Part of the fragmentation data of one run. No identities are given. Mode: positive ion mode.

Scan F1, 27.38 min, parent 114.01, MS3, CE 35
95.9537 (1.00)

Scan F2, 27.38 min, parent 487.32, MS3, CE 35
184.0780 (0.09) 198.0217 (0.16) 208.1561 (0.18) 209.2522 (0.37) 225.2951 (0.24) 226.0303 (1.00) 243.0588 (0.85) 245.1797 (0.88) 469.4079 (0.14) 470.3282 (0.78)

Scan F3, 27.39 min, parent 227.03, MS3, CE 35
199.0747 (1.00)

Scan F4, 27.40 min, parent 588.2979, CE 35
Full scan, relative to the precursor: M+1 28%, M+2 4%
303.2484 (0.03) 356.3140 (0.03) 358.3914 (0.02) 366.3096 (0.08) 384.1592 (0.61) 402.1487 (1.00) 484.9828 (0.03) 506.5527 (0.03) 570.3241 (0.05) 571.6531 (0.03)

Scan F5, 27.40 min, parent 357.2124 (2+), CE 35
199.0418 (0.15) 227.0310 (0.29) 228.0334 (0.01) 348.6679 (0.01) 373.2560 (0.01) 487.3337 (1.00) 488.3753 (0.11) 600.4142 (0.10) 601.4297 (0.02)

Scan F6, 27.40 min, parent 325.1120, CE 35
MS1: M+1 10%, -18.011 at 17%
144.8121 (0.06) 162.8625 (0.07) 229.0207 (0.06) 246.8861 (0.07) 259.0903 (0.08) 268.1371 (0.62) 269.2257 (1.00) 271.2105 (0.16) 288.9450 (0.74) 307.1808 (0.21)

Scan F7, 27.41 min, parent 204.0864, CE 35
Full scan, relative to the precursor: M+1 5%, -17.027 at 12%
95.9164 (0.12) 113.8738 (0.64) 125.9729 (0.40) 126.9998 (0.11) 138.0042 (0.20) 143.9497 (0.58) 145.0322 (0.09) 156.0679 (0.27) 167.9518 (1.00) 185.9852 (0.67)

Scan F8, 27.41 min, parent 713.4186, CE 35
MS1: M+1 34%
226.0375 (0.45) 243.1172 (0.90) 341.2420 (0.51) 452.2698 (0.41) 469.4049 (1.00) 566.6035 (0.99) 623.3414 (0.50) 626.2165 (0.46) 696.4026 (0.54) 697.9839 (0.69)

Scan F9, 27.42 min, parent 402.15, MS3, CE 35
183.7493 (0.02) 285.2307 (0.02) 303.2039 (0.04) 340.9444 (0.01) 356.0984 (0.03) 358.1577 (0.04) 366.2737 (0.03) 374.1907 (0.07) 384.1342 (1.00) 384.9760 (0.06)

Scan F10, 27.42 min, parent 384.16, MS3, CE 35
182.9194 (0.03) 198.3367 (0.06) 201.9623 (0.10) 285.1671 (0.85) 338.1138 (0.13) 339.1812 (0.09) 340.1234 (0.03) 356.2605 (0.41) 366.2619 (1.00) 367.1088 (0.03)

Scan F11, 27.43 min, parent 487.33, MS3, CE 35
198.0776 (0.15) 207.9435 (0.09) 209.1094 (0.53) 225.1060 (0.38) 226.1294 (1.00) 243.2219 (0.99) 245.1186 (0.68) 373.3470 (0.07) 469.5502 (0.32) 470.4088 (0.58)

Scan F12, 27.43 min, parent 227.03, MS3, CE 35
85.9160 (0.02) 199.0759 (1.00)

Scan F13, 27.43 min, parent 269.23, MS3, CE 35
166.9816 (0.05) 185.0567 (0.04) 212.1907 (0.38) 213.1824 (1.00)

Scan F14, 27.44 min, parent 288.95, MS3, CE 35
127.1879 (1.00) 210.7303 (0.36) 243.0450 (0.38) 261.1783 (0.67) 266.2313 (0.42) 271.1810 (0.28)

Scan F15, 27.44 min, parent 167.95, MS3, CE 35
97.7188 (0.08) 110.0099 (0.75) 122.1142 (0.05) 124.0452 (0.18) 125.9294 (1.00) 126.9416 (0.17) 138.1343 (0.27) 139.9370 (0.12) 150.0073 (0.94)

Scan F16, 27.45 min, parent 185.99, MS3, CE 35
59.9417 (0.02) 68.1092 (0.04) 95.8171 (0.04) 100.0802 (0.05) 108.9823 (0.02) 125.8959 (0.49) 137.8619 (0.05) 143.9907 (0.25) 156.0042 (0.23) 168.0480 (1.00)

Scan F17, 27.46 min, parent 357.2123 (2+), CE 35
199.0180 (0.18) 227.0015 (0.33) 228.0861 (0.03) 243.0602 (0.02) 348.8417 (0.05) 373.2431 (0.02) 487.2893 (1.00) 488.3936 (0.14) 600.3679 (0.13) 601.3164 (0.02)

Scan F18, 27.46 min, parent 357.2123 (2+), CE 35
199.0673 (0.17) 200.1995 (0.02) 227.0673 (0.38) 228.1501 (0.04) 300.6788 (0.04) 487.3181 (1.00) 488.3975 (0.26) 489.2523 (0.04) 600.4360 (0.11) 601.4686 (0.03)

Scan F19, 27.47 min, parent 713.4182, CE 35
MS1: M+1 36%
243.2474 (0.78) 341.2321 (0.52) 373.4603 (0.31) 451.3384 (0.26) 452.4268 (0.58) 469.3298 (1.00) 487.3096 (0.31) 566.4903 (0.45) 695.5079 (0.45) 696.5007 (0.49)

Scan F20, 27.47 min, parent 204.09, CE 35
95.9747 (0.10) 113.9778 (0.49) 125.9575 (0.33) 126.9866 (0.08) 137.9348 (0.14) 143.9493 (0.47) 144.9001 (0.08) 156.0330 (0.34) 167.9125 (1.00) 186.0316 (0.51)

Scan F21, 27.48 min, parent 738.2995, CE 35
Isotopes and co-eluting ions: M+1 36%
210.1021 (0.22) 497.4645 (0.33) 499.1340 (0.23) 501.2232 (0.24) 517.5601 (0.21) 534.7252 (0.18) 710.9900 (0.21) 720.2268 (1.00) 725.2337 (0.28) 734.1418 (0.16)

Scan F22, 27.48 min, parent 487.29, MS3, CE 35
183.9711 (0.09) 198.0064 (0.10) 209.1316 (0.37) 225.4057 (0.49) 226.1574 (0.67) 243.1051 (1.00) 245.1877 (0.73) 373.3222 (0.20) 469.3272 (0.13) 470.3730 (0.51)

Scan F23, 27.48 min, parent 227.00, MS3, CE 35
170.6791 (0.01) 199.1577 (1.00)

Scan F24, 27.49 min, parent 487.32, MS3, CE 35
198.0011 (0.12) 208.0452 (0.06) 209.1016 (0.59) 225.3627 (0.38) 226.0679 (0.75) 243.0712 (1.00) 245.0851 (0.70) 340.2681 (0.06) 469.4063 (0.09) 470.3258 (0.61)

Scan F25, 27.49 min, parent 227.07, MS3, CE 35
170.5332 (0.02) 199.0179 (1.00)

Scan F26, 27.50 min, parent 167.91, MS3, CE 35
99.2232 (0.03) 107.9639 (0.11) 109.9311 (0.66) 124.9872 (0.07) 125.9915 (0.90) 137.9057 (0.14) 149.9732 (1.00)

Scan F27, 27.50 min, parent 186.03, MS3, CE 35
85.9371 (0.04) 96.1161 (0.09) 115.0906 (0.04) 125.9670 (0.51) 126.9528 (0.06) 144.2747 (0.10) 145.0348 (0.03) 155.9646 (0.36) 158.1974 (0.08) 168.0210 (1.00)

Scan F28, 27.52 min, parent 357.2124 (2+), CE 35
199.0687 (0.19) 200.1169 (0.03) 227.0610 (0.34) 228.1134 (0.05) 348.5771 (0.04) 487.2982 (1.00) 488.4239 (0.23) 489.5288 (0.03) 600.3804 (0.12) 601.4283 (0.05)

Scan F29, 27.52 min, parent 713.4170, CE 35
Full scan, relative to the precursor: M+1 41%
208.0498 (0.09) 226.1637 (0.18) 243.2063 (0.32) 337.0779 (0.18) 341.1492 (0.30) 452.3354 (0.45) 469.2242 (1.00) 470.2228 (0.08) 566.6349 (0.50) 695.6785 (0.35)

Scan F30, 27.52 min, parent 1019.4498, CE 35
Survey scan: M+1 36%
447.2751 (0.46) 555.4732 (0.13) 573.3744 (0.13) 797.2140 (0.08) 833.5074 (1.00) 836.3832 (0.09) 854.4657 (0.16) 872.4543 (0.21) 983.5088 (0.35) 1001.5521 (0.18)

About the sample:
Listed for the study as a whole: food metagenome, blank sample
Mass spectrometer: LTQ-FT (Thermo Fisher Scientific)
This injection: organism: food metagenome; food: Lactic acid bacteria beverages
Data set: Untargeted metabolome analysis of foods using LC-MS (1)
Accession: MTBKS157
